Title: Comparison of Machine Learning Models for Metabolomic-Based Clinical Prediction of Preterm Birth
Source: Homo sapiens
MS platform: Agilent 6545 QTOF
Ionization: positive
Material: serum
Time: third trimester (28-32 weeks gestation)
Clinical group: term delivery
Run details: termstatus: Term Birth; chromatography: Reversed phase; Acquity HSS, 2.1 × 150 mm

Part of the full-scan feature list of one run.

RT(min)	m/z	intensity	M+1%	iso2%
3.48	406.194	5.3e2	-	-
3.48	827.449	4.6e2	-	-
3.48	209.078	3.2e3	-	-
3.48	409.187	2.4e3	23	-
3.48	130.065	2.1e3	14	-
3.48	249.061	1.6e3	16	-
3.48	160.076	1.2e3	-	-
3.48	335.090	8.3e2	-	-
3.48	270.095	8.0e2	-	-
3.48	115.054	6.8e2	-	-
3.49	431.225	2.8e3	-	-
3.49	117.057	1.0e3	-	-
3.49	289.049	8.8e2	-	-
3.49	142.539	7.0e2	-	-
3.49	168.049	4.8e2	-	-
3.49	480.231	4.6e2	-	-
3.49	596.313	4.6e2	-	-
3.49	301.125	2.8e3	13	-
3.49	515.283	2.3e3	25	-
3.49	238.107	1.4e3	-	-
3.49	256.116	8.3e2	-	-
3.50	297.092	5.7e2	-	-
3.50	576.312	4.6e2	-	-
3.51	289.125	1.5e3	-	-
3.51	464.235	1.5e3	32	-
3.51	317.119	7.4e2	-	-
3.51	200.091	5.6e2	-	-
3.52	216.594	4.8e2	-	-
3.52	262.105	1.3e3	-	-
3.52	269.099	1.2e3	-	-
3.52	172.052	7.0e2	-	-
3.52	794.476	4.4e2	-	-
3.53	185.114	2.6e3	-	-
3.53	321.149	7.7e2	-	-
3.53	258.109	7.2e2	-	-
3.53	255.134	4.9e2	-	-
3.53	144.102	4.6e2	-	-
3.54	281.112	3.2e3	16	-
3.54	193.084	2.4e3	-	-
3.54	233.063	9.6e2	-	-
3.54	166.084	3.3e3	-	-
3.54	112.076	5.5e2	-	-
3.55	217.097	2.2e3	-	-
3.55	102.091	5.1e2	-	-
3.55	189.123	4.8e2	-	-
3.55	374.202	4.4e2	-	-
3.55	241.104	3.1e3	14	-
3.55	167.068	1.7e3	-	-
3.56	231.170	1.6e3	-	-
3.56	373.191	1.1e3	-	-
3.56	397.305	6.3e2	-	-
3.56	253.155	5.3e2	-	-
3.56	224.592	6.1e2	-	-
3.56	291.133	6.1e2	-	-
3.57	575.302	7.6e2	-	-
3.57	388.183	7.5e2	-	-
3.57	693.366	6.8e2	-	-
3.57	454.191	5.9e2	-	-
3.57	659.447	4.6e2	-	-
3.57	131.036	2.5e3	-	-
3.57	337.172	1.7e3	-	-
3.57	126.039	8.4e2	-	-
3.57	138.091	6.9e2	-	-
3.57	325.125	5.5e2	-	-
3.57	297.180	4.7e2	-	-
3.57	286.125	4.4e2	-	-
3.58	113.060	3.2e3	9	-
3.58	261.064	2.3e3	-	-
3.58	448.240	2.1e3	-	-
3.58	187.096	2.0e3	-	-
3.58	150.044	1.9e3	-	-
3.58	617.314	1.9e3	-	-
3.58	187.028	9.8e2	-	-
3.58	379.133	9.5e2	-	-
3.58	197.128	8.9e2	-	-
3.58	299.079	8.5e2	-	-
3.58	106.027	7.2e2	-	-
3.58	96.521	7.2e2	-	-
3.58	591.298	5.0e2	-	-
3.58	122.030	4.5e2	-	-
3.59	226.015	1.3e3	-	-
3.59	240.159	7.5e2	-	-
3.59	193.045	6.5e2	-	-
3.59	215.023	5.4e2	-	-
3.59	243.062	4.5e2	-	-
3.59	198.113	4.4e2	-	-
3.59	582.298	1.0e3	-	-
3.59	195.149	6.3e2	-	-
3.59	285.121	4.7e2	-	-
3.60	148.112	7.3e2	-	-
3.60	165.138	6.8e2	-	-
3.60	273.157	6.0e2	-	-
3.60	126.593	5.6e2	-	-
3.60	126.091	3.1e3	-	-
3.60	410.228	2.4e3	24	-
3.60	245.099	1.9e3	-	-
3.60	168.100	1.5e3	-	-
3.60	211.058	1.0e3	-	-
3.60	268.115	5.1e2	-	-
3.60	401.215	4.6e2	-	-
3.61	184.169	2.6e3	12	-
3.61	199.058	1.5e3	-	-
3.61	128.106	8.6e2	-	-
3.61	56.049	7.9e2	-	-
3.61	618.316	5.7e2	-	-
3.61	132.102	2.7e3	-	-
3.61	103.590	1.6e3	-	-
3.61	200.128	6.4e2	-	-
3.61	252.159	6.1e2	-	-
3.62	158.118	1.5e3	-	-
3.62	106.041	9.1e2	-	-
3.62	216.054	6.5e2	-	-
3.62	180.100	1.1e3	-	-
3.62	197.087	9.1e2	-	-
3.62	369.190	4.6e2	-	-
3.63	219.110	2.5e3	14	-
3.63	259.151	1.3e3	-	-
3.64	515.282	1.2e3	-	-
3.64	374.204	9.0e2	-	-
3.64	217.103	7.0e2	-	-
3.64	194.079	6.1e2	-	-
3.64	275.136	1.4e3	-	-
3.64	624.371	6.7e2	-	-
3.64	459.256	4.9e2	-	-
3.64	227.125	4.6e2	-	-
3.65	189.123	9.2e2	-	-
3.65	316.211	5.6e2	-	-
3.65	556.308	1.2e3	28	-
3.65	222.080	4.4e2	-	-
3.66	215.089	2.5e3	-	-
3.66	437.225	2.0e3	15	-
3.66	118.122	1.0e3	-	-
3.66	244.154	6.3e2	-	-
3.67	171.099	1.3e3	-	-
3.67	97.036	9.6e2	-	-
3.67	198.044	8.9e2	-	-
3.67	161.058	6.3e2	-	-
3.67	369.197	5.1e2	-	-
3.67	249.157	7.6e2	-	-
3.67	227.175	5.7e2	-	-
3.67	349.091	5.6e2	-	-
3.67	90.976	4.4e2	-	-
3.68	234.110	2.2e3	-	-
3.68	185.105	7.7e2	-	-
3.69	117.549	7.9e2	-	-
3.69	295.165	4.4e2	-	-
3.69	172.097	9.6e2	-	-
3.69	268.154	7.8e2	-	-
3.69	207.063	7.5e2	-	-
3.69	153.102	5.7e2	-	-
3.69	253.104	5.4e2	-	-
3.69	272.119	4.8e2	-	-
3.70	303.141	1.6e3	-	-
3.70	272.185	1.3e3	-	-
3.70	158.096	9.9e2	-	-
3.70	214.143	5.0e2	-	-
3.70	294.166	4.4e2	-	-
3.70	531.314	1.3e3	25	-
3.70	184.097	9.0e2	-	-
3.70	142.976	4.7e2	-	-
3.71	344.157	1.7e3	-	-
3.71	254.174	5.0e2	-	-
3.71	265.190	5.6e2	-	-
3.72	300.201	1.6e3	-	-
3.72	283.174	1.2e3	-	-
3.72	238.105	1.0e3	-	-
3.72	161.064	1.1e3	-	-
3.72	112.075	7.1e2	-	-
3.72	217.099	5.4e2	-	-
3.73	245.045	3.3e3	-	-
3.73	122.045	2.6e3	-	-
3.73	195.099	2.5e3	12	-
3.73	521.295	6.0e2	-	-
3.73	114.055	5.3e2	-	-
3.73	250.069	4.6e2	-	-
3.73	99.028	4.5e2	-	-
3.73	102.091	2.6e3	-	-
3.73	225.043	2.5e3	-	-
3.73	163.073	2.5e3	-	-
3.73	136.046	1.5e3	-	-
3.73	335.157	1.4e3	-	-
3.73	110.536	1.3e3	-	-
3.73	130.030	1.1e3	-	-
3.73	180.578	8.6e2	-	-
3.73	90.023	7.4e2	-	-
3.73	297.094	7.1e2	-	-
3.73	142.054	6.8e2	-	-
3.73	99.080	4.4e2	-	-
3.73	338.133	4.4e2	-	-
3.74	169.086	1.4e3	-	-
3.74	151.076	9.1e2	-	-
3.74	205.105	8.6e2	-	-
3.74	127.041	5.4e2	-	-
3.74	206.088	5.3e2	-	-
3.74	192.072	5.1e2	-	-
3.74	160.064	4.8e2	-	-
3.74	122.020	4.7e2	-	-
3.75	515.283	2.9e3	-	-
3.75	249.070	1.6e3	-	-
3.75	187.096	1.3e3	-	-
